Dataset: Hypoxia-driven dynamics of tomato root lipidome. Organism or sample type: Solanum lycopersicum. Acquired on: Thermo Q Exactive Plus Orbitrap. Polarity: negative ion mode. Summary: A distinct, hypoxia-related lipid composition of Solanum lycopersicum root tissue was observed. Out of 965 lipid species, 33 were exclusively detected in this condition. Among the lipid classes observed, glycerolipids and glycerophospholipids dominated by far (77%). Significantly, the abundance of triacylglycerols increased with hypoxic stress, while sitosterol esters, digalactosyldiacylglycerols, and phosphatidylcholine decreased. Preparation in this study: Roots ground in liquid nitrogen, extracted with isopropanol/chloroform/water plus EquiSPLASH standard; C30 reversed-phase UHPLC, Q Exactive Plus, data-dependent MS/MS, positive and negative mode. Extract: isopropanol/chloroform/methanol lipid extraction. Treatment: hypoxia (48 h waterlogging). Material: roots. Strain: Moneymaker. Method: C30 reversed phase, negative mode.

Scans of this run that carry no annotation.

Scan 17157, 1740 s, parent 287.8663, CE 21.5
Mass       I(rel)
=====================
161.888    10
255.848    3
255.876    100
255.904    2
256.875    3
287.866    4

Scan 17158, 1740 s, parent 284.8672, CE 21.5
Mass       I(rel)
=====================
112.984    7
158.889    12
252.877    100
284.868    3

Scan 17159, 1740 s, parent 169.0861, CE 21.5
Mass       I(rel)
=====================
53.995     3
71.049     9
97.065     9
123.080    4
125.060    7
125.096    100
134.865    11
134.894    3
169.086    36

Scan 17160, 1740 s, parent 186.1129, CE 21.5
Mass       I(rel)
=====================
99.924     2
115.919    3
125.096    62
127.888    3
139.888    3
141.903    3
142.093    3
142.122    2
142.897    13
158.892    25
164.034    2
181.040    2
186.113    100

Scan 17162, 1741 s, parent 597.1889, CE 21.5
Mass       I(rel)
=====================
100.932    16
112.984    16
115.919    43
158.975    100
216.252    4

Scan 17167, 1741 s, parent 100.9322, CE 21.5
Mass       I(rel)
=====================
57.033     3
76.032     1
80.027     2
100.932    100

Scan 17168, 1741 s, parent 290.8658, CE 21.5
Mass       I(rel)
=====================
112.984    3
164.888    10
258.876    100
290.866    4

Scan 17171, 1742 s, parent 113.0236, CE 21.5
Mass       I(rel)
=====================
59.049     2
68.994     100

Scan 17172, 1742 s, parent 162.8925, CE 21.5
Mass       I(rel)
=====================
71.021     5
71.026     3
83.031     1
118.991    4
119.049    4
162.893    100

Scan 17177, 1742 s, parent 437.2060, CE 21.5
Mass       I(rel)
=====================
52.974     2
62.928     2
68.994     9
112.984    100
132.025    3
235.152    2
243.822    2
337.206    3
339.215    3

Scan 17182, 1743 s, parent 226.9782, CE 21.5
Mass       I(rel)
=====================
68.994     7
112.984    100

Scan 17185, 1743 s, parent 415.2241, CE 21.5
Mass       I(rel)
=====================
130.918    93
144.944    84
159.939    100

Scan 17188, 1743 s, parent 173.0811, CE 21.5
Mass       I(rel)
=====================
59.012     7
61.987     4
76.958     3
78.953     6
79.049     3
99.924     6
111.080    53
112.984    12
115.920    3
116.927    4
127.112    5
129.054    4
129.091    7
129.878    11
173.081    100

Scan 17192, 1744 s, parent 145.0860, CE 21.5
Mass       I(rel)
=====================
69.078     2
83.049     21
99.080     7
99.924     8
100.932    34
101.059    19
101.932    3
115.919    100
116.920    10
116.927    5
117.120    2
145.086    12

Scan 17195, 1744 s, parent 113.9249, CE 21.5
Mass       I(rel)
=====================
57.033     4
59.049     5
68.994     100
69.998     95
97.930     3
113.925    31

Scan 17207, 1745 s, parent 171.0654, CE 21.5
Mass       I(rel)
=====================
68.994     8
69.943     47
69.947     13
74.960     20
76.956     39
102.955    9
109.065    8
112.984    100
125.892    7
127.075    62
127.112    9
134.864    6
171.066    33

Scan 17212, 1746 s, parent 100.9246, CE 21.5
Mass       I(rel)
=====================
56.946     3
57.033     5
100.925    100

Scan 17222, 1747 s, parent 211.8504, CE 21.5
Mass       I(rel)
=====================
118.923    6
176.880    3
179.858    100
180.858    48
211.848    14

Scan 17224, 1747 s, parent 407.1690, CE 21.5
Mass       I(rel)
=====================
51.954     4
68.994     8
70.989     4
112.984    100
247.784    4
299.929    4
339.893    4

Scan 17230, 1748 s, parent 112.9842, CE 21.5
Mass       I(rel)
=====================
59.049     2
68.994     100
112.984    9

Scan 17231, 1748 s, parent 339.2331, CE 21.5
Mass       I(rel)
=====================
163.111    4
339.233    100

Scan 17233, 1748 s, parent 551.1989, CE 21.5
Mass       I(rel)
=====================
68.994     12
112.984    100

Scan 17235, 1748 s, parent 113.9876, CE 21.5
Mass       I(rel)
=====================
57.033     3
59.049     7
68.994     100
69.998     90
97.930     3
113.988    17

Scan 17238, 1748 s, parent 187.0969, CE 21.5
Mass       I(rel)
=====================
57.974     2
59.012     2
71.048     1
99.924     5
115.039    1
115.919    5
116.927    4
124.883    1
125.059    1
125.096    50
126.099    4
142.897    19
143.070    3
143.898    20
158.892    20
159.893    31
169.086    2
175.942    2
187.097    100

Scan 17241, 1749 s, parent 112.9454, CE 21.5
Mass       I(rel)
=====================
59.049     2
68.994     100

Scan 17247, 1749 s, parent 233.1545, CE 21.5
Mass       I(rel)
=====================
83.049     2
112.984    11
115.919    1
135.179    1
137.003    2
138.999    27
139.894    1
144.951    2
159.065    2
159.893    2
176.942    2
187.936    2
188.942    9
189.943    1
200.866    3
200.939    5
201.864    2
201.941    5
215.155    2
224.876    1
233.152    100

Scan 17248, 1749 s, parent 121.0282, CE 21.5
Mass       I(rel)
=====================
50.104     2
61.011     2
69.782     25
85.685     2
94.029     2
119.229    2
119.387    2
121.028    100

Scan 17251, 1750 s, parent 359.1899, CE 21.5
Mass       I(rel)
=====================
112.984    71
233.165    100
278.841    26
295.182    53

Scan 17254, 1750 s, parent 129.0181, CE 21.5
Mass       I(rel)
=====================
61.987     51
84.983     24
85.028     100
101.023    25
129.018    68

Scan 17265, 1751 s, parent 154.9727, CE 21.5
Mass       I(rel)
=====================
58.990     11
60.986     28
68.994     17
101.037    2
112.984    100
154.973    3

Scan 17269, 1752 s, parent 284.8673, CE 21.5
Mass       I(rel)
=====================
112.984    7
158.889    11
252.877    100
284.868    3

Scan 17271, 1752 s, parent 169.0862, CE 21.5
Mass       I(rel)
=====================
50.911     3
62.070     3
71.049     9
97.064     9
98.133     3
98.928     3
123.080    4
125.060    9
125.096    100
134.864    10
134.893    7
169.086    44

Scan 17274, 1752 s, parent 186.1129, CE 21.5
Mass       I(rel)
=====================
61.990     2
83.877     2
112.984    3
125.096    64
127.888    2
141.904    2
142.897    12
158.892    19
186.113    100

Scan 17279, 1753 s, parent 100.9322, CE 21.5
Mass       I(rel)
=====================
57.033     3
100.932    100

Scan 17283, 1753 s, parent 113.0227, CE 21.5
Mass       I(rel)
=====================
68.994     100

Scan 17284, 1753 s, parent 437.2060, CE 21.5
Mass       I(rel)
=====================
68.994     7
88.877     2
112.984    100

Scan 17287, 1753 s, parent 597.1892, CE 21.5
Mass       I(rel)
=====================
50.992     3
75.922     4
100.932    11
112.984    17
115.919    40
158.974    100
250.195    4
309.899    4

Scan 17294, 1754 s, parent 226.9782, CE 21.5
Mass       I(rel)
=====================
68.994     7
112.984    100

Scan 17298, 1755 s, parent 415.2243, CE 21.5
Mass       I(rel)
=====================
70.473     100
70.477     47
107.045    16
111.653    17
171.896    19

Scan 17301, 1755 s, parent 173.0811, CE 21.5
Mass       I(rel)
=====================
59.012     9
62.959     3
71.012     3
76.957     6
78.953     7
99.925     4
111.080    52
112.984    9
113.859    3
115.919    4
127.112    4
128.880    4
129.055    6
129.091    5
129.878    13
173.081    100

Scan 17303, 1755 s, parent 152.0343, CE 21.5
Mass       I(rel)
=====================
71.021     6
71.025     13
109.028    6
120.895    5
152.034    100

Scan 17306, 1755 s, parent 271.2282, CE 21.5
Mass       I(rel)
=====================
68.994     5
112.984    100
134.893    2
271.228    64

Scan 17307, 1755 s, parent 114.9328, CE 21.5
Mass       I(rel)
=====================
68.994     64
71.012     9
83.923     4
97.929     12
99.924     35
114.933    100

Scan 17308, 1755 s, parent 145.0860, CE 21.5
Mass       I(rel)
=====================
83.049     18
99.080     7
99.924     6
100.932    37
101.059    20
101.932    3
115.919    100
116.920    11
116.927    4
145.086    11

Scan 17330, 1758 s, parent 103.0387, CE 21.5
Mass       I(rel)
=====================
57.033     100
59.012     6
59.049     19
61.987     13
103.039    19

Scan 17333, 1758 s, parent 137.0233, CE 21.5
Mass       I(rel)
=====================
93.033     100
108.020    20
137.024    93

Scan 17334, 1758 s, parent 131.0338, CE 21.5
Mass       I(rel)
=====================
63.986     12
69.033     14
85.064     53
87.044     100
99.924     20
113.925    52
131.034    35

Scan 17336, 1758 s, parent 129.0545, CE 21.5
Mass       I(rel)
=====================
61.987     33
85.028     100
101.023    28
129.054    49

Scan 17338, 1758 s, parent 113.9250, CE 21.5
Mass       I(rel)
=====================
57.033     4
59.049     7
68.994     100
69.998     87
97.930     3
113.925    24

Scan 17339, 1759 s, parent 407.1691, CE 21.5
Mass       I(rel)
=====================
68.994     5
112.984    100
336.257    4
344.404    4

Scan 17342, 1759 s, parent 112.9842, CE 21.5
Mass       I(rel)
=====================
68.994     100
112.984    8
